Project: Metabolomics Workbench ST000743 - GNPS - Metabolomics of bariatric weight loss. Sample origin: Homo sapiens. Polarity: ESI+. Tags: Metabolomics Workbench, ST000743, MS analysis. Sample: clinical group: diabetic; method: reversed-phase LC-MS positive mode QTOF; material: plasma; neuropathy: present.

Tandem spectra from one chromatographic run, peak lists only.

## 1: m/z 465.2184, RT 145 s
448.1264:5 405.2254:11 403.2496:6 402.3601:4 361.2212:3 361.2004:12 331.1458:68 313.1340:8 305.2313:4 299.1136:5 281.1060:13 251.1475:4 237.1645:13 235.1483:100 225.0707:10 223.1594:6 223.1427:9 220.1239:28 197.0717:4 131.0833:3 119.0871:9

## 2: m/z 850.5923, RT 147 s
850.5939:100 568.3345:6 546.3518:52 487.2810:9 465.2377:11

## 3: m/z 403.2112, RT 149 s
403.2147:100 362.2465:5 362.2276:3 343.2032:23 339.2202:4 321.2119:85

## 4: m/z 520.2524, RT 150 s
520.2598:40 503.3973:8 503.2334:100 479.2024:4 467.3969:3 447.1671:5 433.1545:40 377.0926:84 321.0311:27 147.0204:8

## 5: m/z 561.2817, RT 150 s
561.2874:100 559.6348:2 544.4683:1 544.4074:1 544.1884:1 543.4495:1 543.4051:3 526.8844:1 501.3261:1 501.1907:1 479.2046:1 479.1860:1 59.0616:7

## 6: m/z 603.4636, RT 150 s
603.4676:100 321.2101:84

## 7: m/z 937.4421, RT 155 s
937.4423:100 659.2871:96 301.1408:39

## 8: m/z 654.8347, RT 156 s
638.3115:54 637.3067:100 582.2492:15 581.2450:51 526.1824:3 525.1821:14 393.0862:4 337.0240:5

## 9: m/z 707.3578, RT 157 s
707.3632:100 659.2820:6 654.3394:4 647.3181:2 637.3038:5 581.2341:1 71.0614:15 69.0458:1

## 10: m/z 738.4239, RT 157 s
738.4238:100 637.3054:26 581.2461:8 525.1765:1 102.1276:18 102.0906:3 101.1087:1

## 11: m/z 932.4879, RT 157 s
932.4896:13 654.3342:50 637.3079:100 581.2443:10

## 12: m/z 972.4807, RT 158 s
972.4843:34 654.3333:37 638.3083:9 637.3054:100 581.2428:13

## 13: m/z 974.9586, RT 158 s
974.9625:92 966.4435:3 660.2916:6 659.2894:72 654.3298:25 639.3130:4 638.3142:13 637.3071:100 581.2453:12

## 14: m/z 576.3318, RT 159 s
576.3311:98 559.3474:3 558.4620:11 531.2758:100 411.1814:6 397.1980:12 307.1170:4 280.1674:7 279.1553:5 263.1251:11 133.0624:5 119.0845:22

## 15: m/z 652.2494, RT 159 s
644.3180:4 637.3102:4 635.2894:100 184.0748:6

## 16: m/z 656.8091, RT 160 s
656.8064:43 654.3305:17 648.2933:4 640.3147:14 639.3130:100 638.3113:4 637.3063:98 584.2512:4 583.2488:34 582.2488:8 581.2444:32 527.1865:7 526.1880:3 525.1801:7

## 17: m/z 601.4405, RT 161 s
592.9297:93 592.9073:19 583.4648:41 583.3969:6 541.3775:20 541.3441:13 531.2709:11 503.3179:8 480.8238:8 472.2937:12 416.2641:5 371.2374:7 323.2719:32 321.2665:16 313.3082:6 221.1462:8 199.1236:5 177.1133:5 141.1657:5 133.0841:43 89.0583:16 71.0617:100 59.0628:7

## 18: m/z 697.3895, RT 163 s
637.3074:100 581.2433:30 525.1810:6

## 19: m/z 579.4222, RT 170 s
579.4249:24 561.4885:10 301.1416:100

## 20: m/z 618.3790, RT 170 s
618.3762:100 558.3516:2 531.2748:4 340.2575:1 339.2536:2 338.2392:2 337.2350:2 119.0858:1 88.1126:27 88.0785:1

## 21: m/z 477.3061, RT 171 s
460.2911:100 459.3944:80 442.3301:29 441.3776:29 441.3568:29 423.3689:19 300.2669:73 135.1162:27 59.0632:50

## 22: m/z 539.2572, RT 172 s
539.2562:100 537.6616:1 522.4197:6 521.4280:1 521.3889:8 521.3490:1 520.9092:1 483.1978:8 483.1758:3 453.2732:1 356.3300:1 350.3093:1 287.1399:1 284.2678:2 279.2245:2 261.1137:2 253.1259:4 231.0795:6 185.0699:2 184.0728:12 175.0146:5 159.0799:19 144.0575:1 133.0638:1 131.0833:2 131.0472:1 129.0724:2 117.0681:1 107.0483:4 104.1064:4 86.0979:1 59.0615:1

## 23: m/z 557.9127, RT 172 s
557.9193:100 549.4011:28 541.2864:3 541.2469:13 540.2679:18 540.2472:11 444.9743:10 373.1063:9 177.1061:3 133.0855:9 89.0613:11

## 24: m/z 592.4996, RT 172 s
592.4927:26 575.4651:100 575.2776:4 557.4600:57 539.4802:3 539.4464:12 521.4418:8 475.3958:3 461.3658:4 433.1546:45 403.3608:12 389.3466:7 377.1016:9 377.0869:6 279.2304:9 171.1027:4 59.0607:3

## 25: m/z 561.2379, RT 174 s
561.2347:100 543.4847:3 526.9301:1 391.3473:1 321.2731:1 59.0631:1

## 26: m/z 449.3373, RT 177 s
431.3982:4 431.3504:13 414.3167:20 389.3210:10 386.3477:5 59.0627:100

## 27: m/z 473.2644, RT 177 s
473.2653:100 456.2629:2 420.3708:1 195.0691:1 88.1130:11 59.0616:14

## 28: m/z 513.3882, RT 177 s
513.3919:100 504.8818:29 496.3548:11 453.2260:5 453.1824:6 384.2336:2 328.2085:4 282.2563:3 240.2355:15 181.0761:3 177.1121:1 155.1002:3 144.9333:1 133.0849:5 89.0606:3 88.1136:1 59.0638:2

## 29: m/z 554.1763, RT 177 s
554.1785:29 552.4920:5 537.4212:4 537.1495:11 519.1407:5 420.1827:11 371.1033:100 355.0701:64 297.0826:5 281.0519:21 266.9986:16 223.0639:23 207.0314:7

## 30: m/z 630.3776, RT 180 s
630.3813:100 589.3663:2 531.2761:44 411.1846:4 397.1900:4 307.1249:1 263.1289:5 133.0666:2 119.0846:8 100.1111:11 83.0861:2

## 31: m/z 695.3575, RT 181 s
695.3594:100 693.1588:1 637.3739:2 635.4618:26 580.5378:23 355.2182:3 59.0617:4

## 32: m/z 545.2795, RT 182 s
545.2849:52 435.1692:100 379.1057:9 229.0026:27 183.0408:10

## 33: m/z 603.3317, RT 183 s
603.3350:100 585.4906:5 545.2838:6 543.3944:2 543.3549:2 525.9095:2 435.2095:1 435.1726:8 435.1513:1 325.2726:3 323.2765:25 301.1389:1 229.0068:2 59.0609:5

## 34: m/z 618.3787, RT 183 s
618.3788:100 616.5244:1 601.4413:4 531.3109:1 531.2839:5 455.3338:3 435.1583:3 339.2558:1 339.2260:1 338.2530:2 338.2341:4 337.2460:1 337.2209:1 282.2628:2 184.0760:1 161.1294:1 88.1121:23

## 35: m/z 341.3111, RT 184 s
341.3112:100 324.1884:4 323.2633:4 323.2378:12 323.2185:11 323.1803:2 309.2744:3 301.1554:3 301.1395:6 299.2631:8 296.2900:4 291.1949:4 281.2465:31 281.0234:2 265.0599:3 263.2372:8 247.0500:2 245.2231:4 239.2329:4 229.0434:5 229.0303:5 228.0871:11 214.9533:4 183.1331:3 167.0863:7 165.0698:7 152.0621:8 151.0516:2 135.1201:4 133.0942:4 121.1000:2 102.0906:3 91.0518:2 85.0707:9 67.0536:2 59.0630:54

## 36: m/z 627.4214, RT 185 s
610.3987:70 567.3940:4 567.3445:8 523.2533:5 434.3810:48 434.3553:7 433.4033:5 433.3696:11 432.3996:9 421.2654:3 420.3852:3 349.3247:5 349.2623:5 301.1469:10 263.2397:5 219.1746:100 203.1426:4 167.0702:9 161.1308:10 88.1144:3 59.0615:12

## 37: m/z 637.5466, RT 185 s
637.5477:100 620.3807:1 619.3441:1 602.4947:1 602.3905:4 596.2938:2 581.2927:5 581.2722:11 581.2430:35 577.3637:1 577.3188:2 525.2138:3 525.1770:13 503.2166:2 393.0960:3 359.2938:3 357.2220:1 356.2214:2 356.2090:1 355.2195:3 353.1874:11 337.2060:2 337.0258:3 297.1270:2 293.2113:2 241.0662:2 59.0623:11

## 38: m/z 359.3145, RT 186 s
359.3177:7 342.3022:47 342.0991:100 341.3570:22 341.3190:27 341.2982:7 341.2525:4 323.2174:11 301.1372:59 298.9492:7 292.2795:3 267.2753:3 257.9669:5 256.9609:9 133.0991:9 85.0693:5 59.0613:5 57.0728:10

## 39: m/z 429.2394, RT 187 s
412.3872:44 412.3563:15 412.3405:44 411.3839:15 411.3352:44 411.3180:44 394.3754:100 394.3476:43 394.2971:14 380.3203:42 369.2516:41 328.2183:33 281.2548:54 223.0960:21 205.1250:10 165.0909:55 149.1272:9 71.0869:18 59.0625:53

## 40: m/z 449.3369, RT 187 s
449.3420:100 417.1508:2 389.2629:19 367.2827:63 341.3094:3 315.2216:3 307.2397:2 243.0177:3 104.9908:6 59.0620:31
